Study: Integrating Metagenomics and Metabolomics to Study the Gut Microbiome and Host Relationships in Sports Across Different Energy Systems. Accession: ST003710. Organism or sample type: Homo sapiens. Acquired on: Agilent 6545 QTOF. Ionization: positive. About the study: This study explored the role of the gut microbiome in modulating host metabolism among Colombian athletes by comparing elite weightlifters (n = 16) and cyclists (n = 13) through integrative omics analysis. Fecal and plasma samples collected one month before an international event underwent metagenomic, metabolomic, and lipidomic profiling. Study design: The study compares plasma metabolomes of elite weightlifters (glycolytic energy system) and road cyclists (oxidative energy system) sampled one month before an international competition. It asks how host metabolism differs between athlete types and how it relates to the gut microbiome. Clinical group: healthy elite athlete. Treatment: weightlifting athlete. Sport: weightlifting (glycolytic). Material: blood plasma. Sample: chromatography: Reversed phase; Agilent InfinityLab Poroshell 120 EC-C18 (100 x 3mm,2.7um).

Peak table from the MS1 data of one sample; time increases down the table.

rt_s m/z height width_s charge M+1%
1038 691.567 6.2e3 56 1 31
1038 537.537 5.7e3 21 1 40
1038 573.450 3.4e3 31 - -
1038 900.802 3.0e3 51 - -
1038 748.532 2.6e3 50 - -
1038 993.755 2.2e3 18 - -
1038 819.227 1.7e3 6 - -
1038 536.164 1.7e3 8 - -
1039 987.254 4.0e3 55 1 45
1039 889.806 4.0e3 52 - -
1040 586.453 5.2e3 37 - -
1040 571.495 3.5e3 10 - -
1040 564.471 3.4e3 25 - -
1040 804.596 3.3e3 10 - -
1040 897.456 3.1e3 40 1 86
1040 822.756 3.0e3 44 - -
1040 155.070 2.8e3 24 - -
1040 910.518 2.7e3 41 - -
1040 445.368 2.3e3 12 - -
1040 861.511 2.2e3 31 - -
1041 93.034 7.8e3 6 - -
1041 279.159 7.3e3 5 - -
1041 850.785 3.1e3 54 - -
1041 854.653 3.1e3 17 - -
1041 569.479 3.0e3 17 - -
1041 317.269 2.9e3 8 - -
1041 586.504 2.7e3 4 - -
1041 778.692 2.6e3 37 - -
1041 298.381 2.2e3 30 - -
1041 875.790 1.9e3 9 - -
1041 746.656 1.7e3 11 - -
1041 842.494 1.7e3 10 - -
1042 848.772 4.2e3 34 1 69
1042 925.285 3.7e3 63 1 70
1042 601.480 3.2e3 24 - -
1042 454.374 2.9e3 186 - -
1042 854.626 2.7e3 35 - -
1042 912.990 2.5e3 30 - -
1042 393.320 2.5e3 22 - -
1042 722.589 2.4e3 19 - -
1042 706.585 2.2e3 19 - -
1042 752.675 2.1e3 9 - -
1042 928.333 1.8e3 7 - -
1042 572.444 1.7e3 6 - -
1042 558.462 1.6e3 9 - -
1043 516.425 8.1e3 8 1 33
1043 615.460 7.0e3 24 - -
1043 71.086 3.5e3 7 - -
1043 355.285 3.4e3 9 - -
1043 1072.308 3.2e3 55 - -
1043 613.522 2.8e3 22 - -
1043 868.514 2.4e3 32 - -
1043 1054.297 2.3e3 30 - -
1043 311.296 2.0e3 11 - -
1043 283.263 1.9e3 16 - -
1043 823.758 1.8e3 6 - -
1043 552.473 1.8e3 6 - -
1043 403.358 1.7e3 5 - -
1044 948.468 6.7e3 39 - -
1044 883.495 4.7e3 73 - -
1044 253.253 4.7e3 7 - -
1044 549.451 2.9e3 40 - -
1044 299.258 2.8e3 16 - -
1044 636.465 2.6e3 11 - -
1044 561.414 2.4e3 5 - -
1044 866.502 2.2e3 26 - -
1044 942.342 2.0e3 24 - -
1044 834.239 2.0e3 31 - -
1044 531.442 1.9e3 7 - -
1045 101.060 8.7e3 5 - -
1045 371.317 7.2e3 4 - -
1045 906.493 6.6e3 45 - -
1045 393.299 5.7e3 5 - -
1045 111.044 5.6e3 7 - -
1045 896.452 5.2e3 101 - -
1045 1015.769 3.9e3 57 - -
1045 886.525 3.1e3 72 1 70
1045 824.651 2.8e3 19 - -
1045 212.238 2.3e3 28 - -
1045 728.581 2.2e3 6 - -
1045 848.651 2.1e3 21 - -
1045 795.727 1.8e3 11 - -
1046 601.528 6.0e3 7 1 44
1046 909.512 5.2e3 39 - -
1046 924.287 5.2e3 73 - -
1046 932.507 3.6e3 28 1 61
1046 566.412 3.0e3 13 - -
1046 773.650 2.9e3 18 - -
1046 878.474 2.8e3 28 - -
1046 993.256 2.8e3 55 - -
1046 575.501 2.2e3 11 - -
1046 974.481 2.2e3 37 - -
1046 598.455 2.0e3 9 - -
1047 855.576 6.0e3 21 - -
1047 312.327 5.4e3 5 - -
1047 774.629 3.5e3 10 - -
1047 1074.306 3.1e3 56 1 69
1047 571.433 2.7e3 24 - -
1047 753.575 2.4e3 38 - -
1047 809.740 1.8e3 11 - -
1048 779.542 6.2e3 46 - -
1048 629.380 3.6e3 24 - -
1048 584.486 2.8e3 9 - -
1048 767.657 2.8e3 44 - -
1048 1055.298 2.7e3 56 - -
1048 1036.778 2.7e3 66 - -
1048 928.478 2.2e3 16 - -
1048 890.499 2.1e3 31 - -
1048 942.674 1.7e3 8 - -
1049 908.508 8.9e3 39 - -
1049 567.463 7.1e3 5 - -
1049 545.418 6.3e3 7 - -
1049 561.488 6.3e3 20 1 47
1049 907.497 4.7e3 73 - -
1049 949.470 3.9e3 39 1 76
1049 720.590 2.5e3 56 - -
1049 819.226 2.2e3 17 1 81
1050 832.240 3.2e3 39 - -
1050 824.769 2.6e3 36 - -
1050 752.521 2.3e3 21 - -
1050 924.482 2.3e3 52 - -
1050 283.264 2.3e3 12 - -
1050 769.721 2.0e3 10 - -
1050 825.483 1.9e3 8 - -
1051 628.376 6.8e3 29 - -
1051 431.353 6.7e3 8 - -
1051 888.803 6.6e3 34 - -
1051 532.441 4.2e3 18 - -
1051 533.454 2.6e3 44 - -
1051 550.417 2.6e3 7 - -
1051 567.417 2.5e3 12 - -
1051 901.806 1.9e3 20 - -
1051 431.391 1.7e3 5 - -
1051 696.650 1.7e3 6 - -
1052 226.217 9.1e3 5 - -
1052 128.107 8.8e3 5 - -
1052 156.138 8.7e3 5 - -
1052 198.186 8.7e3 6 - -
1052 282.280 8.2e3 5 - -
1052 142.123 7.6e3 4 - -
1052 170.155 7.5e3 5 - -
1052 109.101 7.1e3 8 - -
1052 296.296 6.6e3 4 - -
1052 135.117 6.3e3 6 - -
1052 121.101 5.5e3 6 - -
1052 515.414 5.3e3 19 - -
1052 1000.790 5.3e3 5 1 76
1052 537.396 5.1e3 15 - -
1052 100.076 4.4e3 5 - -
1052 55.055 4.3e3 4 - -
1052 1014.767 4.2e3 67 - -
1052 149.133 4.2e3 7 - -
1052 656.512 4.1e3 8 - -
1052 111.117 4.0e3 9 - -
1052 123.117 3.7e3 10 - -
1052 95.086 3.6e3 15 - -
1052 862.787 3.5e3 40 1 56
1052 83.086 3.1e3 5 - -
1052 81.070 3.0e3 7 - -
1052 721.583 2.7e3 53 - -
1052 876.801 2.7e3 70 - -
1052 153.128 2.5e3 4 - -
1052 360.324 2.4e3 5 - -
1052 754.656 2.0e3 15 - -
1053 184.170 7.8e3 5 - -
1053 97.101 7.1e3 6 - -
1053 69.070 6.5e3 5 - -
1053 107.086 4.9e3 27 - -
1053 599.465 4.7e3 10 1 58
1053 139.112 3.7e3 6 - -
1053 71.086 2.8e3 12 - -
1053 97.065 2.6e3 4 - -
1053 125.096 2.6e3 5 - -
1053 874.787 2.6e3 35 - -
1053 447.346 2.5e3 27 - -
1053 586.503 2.3e3 5 - -
1053 679.433 2.2e3 7 - -
1054 57.070 5.6e3 9 - -
1054 398.342 3.9e3 7 - -
1054 976.494 2.6e3 35 - -
1054 699.597 2.5e3 57 - -
1054 818.224 2.4e3 33 - -
1054 796.737 2.1e3 11 - -
1054 823.759 1.8e3 5 - -
1055 764.526 7.6e3 29 1 53
1055 856.716 2.5e3 139 - -
1055 535.472 1.7e3 5 - -
1056 754.571 3.6e3 26 - -
1056 972.466 3.2e3 17 - -
1056 833.243 2.7e3 43 - -
1056 922.469 2.3e3 40 - -
1056 107.049 2.2e3 8 - -
1056 890.808 2.0e3 20 - -
1056 801.681 1.8e3 15 - -
1057 839.635 4.2e3 176 - -
1057 674.517 3.0e3 6 - -
1057 816.701 1.9e3 13 - -
1057 850.615 1.7e3 5 - -
1057 880.583 1.7e3 6 - -
1057 710.541 1.4e3 8 - -
